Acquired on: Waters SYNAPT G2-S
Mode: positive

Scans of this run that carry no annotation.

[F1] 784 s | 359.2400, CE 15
dominant (>50%) | 359.241
minor (4-15%) | 347.051 292.219 243.836 321.289
trace (<4%) | 234.736 185.888 121.066 280.162 164.850

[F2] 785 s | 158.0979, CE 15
dominant (>50%) | 128.051 126.365

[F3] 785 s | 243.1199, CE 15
dominant (>50%) | 124.089 203.117
major (15-50%) | 162.066 170.097 188.144 146.083 189.087 200.144 165.116 202.100

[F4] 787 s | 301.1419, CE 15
dominant (>50%) | 169.140 120.989 184.888 230.097 228.082 107.967 238.980 129.916 250.766
major (15-50%) | 191.148

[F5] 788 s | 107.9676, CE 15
dominant (>50%) | 107.073

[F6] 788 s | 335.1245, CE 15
dominant (>50%) | 102.067 191.065 159.037 184.856 196.087 173.096

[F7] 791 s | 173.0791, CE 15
dominant (>50%) | 135.070 165.982 105.044 101.116 111.867 135.819 123.163
major (15-50%) | 137.963 121.114 118.042

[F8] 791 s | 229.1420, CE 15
dominant (>50%) | 148.086 135.825
major (15-50%) | 136.913 169.058 213.047 109.075 119.088 158.116 213.118 107.059

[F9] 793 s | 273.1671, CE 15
dominant (>50%) | 273.168
major (15-50%) | 220.985 162.129 103.054 213.143 146.093 105.072 249.231 215.164 176.140

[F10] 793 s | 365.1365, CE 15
dominant (>50%) | 225.105 244.116 311.130
major (15-50%) | 365.137 287.131 344.972 255.047 152.062 213.108 347.312

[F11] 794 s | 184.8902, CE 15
dominant (>50%) | 162.857 116.036 146.837 105.017 175.198 101.040 171.963 106.044
major (15-50%) | 125.859 100.997

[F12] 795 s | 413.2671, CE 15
dominant (>50%) | 413.265 150.934 375.129 399.289 406.459
major (15-50%) | 290.973 413.271 371.452 371.176 370.257

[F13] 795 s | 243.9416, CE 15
dominant (>50%) | 124.086
major (15-50%) | 148.089 107.063 162.092 158.097 206.181 146.099 125.094 174.102 186.042

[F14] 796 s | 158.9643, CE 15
dominant (>50%) | 142.067 136.085 143.072
major (15-50%) | 122.063

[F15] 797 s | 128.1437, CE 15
dominant (>50%) | 101.116

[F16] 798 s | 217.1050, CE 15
dominant (>50%) | 217.105 210.891 159.024 127.885 136.876 175.099
major (15-50%) | 163.115 194.968 202.071 106.065

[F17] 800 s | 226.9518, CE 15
dominant (>50%) | 211.116 124.086 149.071 148.089 171.108 148.085 172.087 131.061
major (15-50%) | 149.102 162.858

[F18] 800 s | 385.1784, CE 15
dominant (>50%) | 264.128 385.181 219.127
major (15-50%) | 311.148 259.133 245.132 188.099 163.037 247.119 328.143

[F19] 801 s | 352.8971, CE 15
dominant (>50%) | 230.138 124.087 231.147
major (15-50%) | 148.086 231.123 132.064 149.071 296.153 221.079 159.090

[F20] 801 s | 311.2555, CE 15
dominant (>50%) | 189.114 148.087
major (15-50%) | 254.138 172.088 107.060 190.118 230.141 271.168 145.076 213.111

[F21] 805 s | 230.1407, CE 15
dominant (>50%) | 132.885 160.915 110.976
major (15-50%) | 160.931 208.858 120.998 101.978 174.890 189.105 185.989

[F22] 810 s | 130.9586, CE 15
dominant (>50%) | 117.960

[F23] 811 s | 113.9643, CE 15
dominant (>50%) | 107.070 106.869 111.871 111.977

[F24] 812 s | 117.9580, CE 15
dominant (>50%) | 118.068

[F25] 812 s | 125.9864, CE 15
dominant (>50%) | 112.429

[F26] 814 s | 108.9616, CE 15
dominant (>50%) | 100.958 100.592

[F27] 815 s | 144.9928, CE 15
dominant (>50%) | 103.956 105.956

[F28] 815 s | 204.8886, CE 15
dominant (>50%) | 132.904 124.962 149.062 135.117 195.032 146.954 138.965 125.938 114.012 115.965

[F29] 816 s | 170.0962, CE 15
dominant (>50%) | 131.929 159.066 117.067
major (15-50%) | 104.048 170.094 116.935 118.062 145.066 130.062 170.099

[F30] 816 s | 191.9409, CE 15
dominant (>50%) | 113.965 109.972
major (15-50%) | 122.971 150.105 118.921 135.042
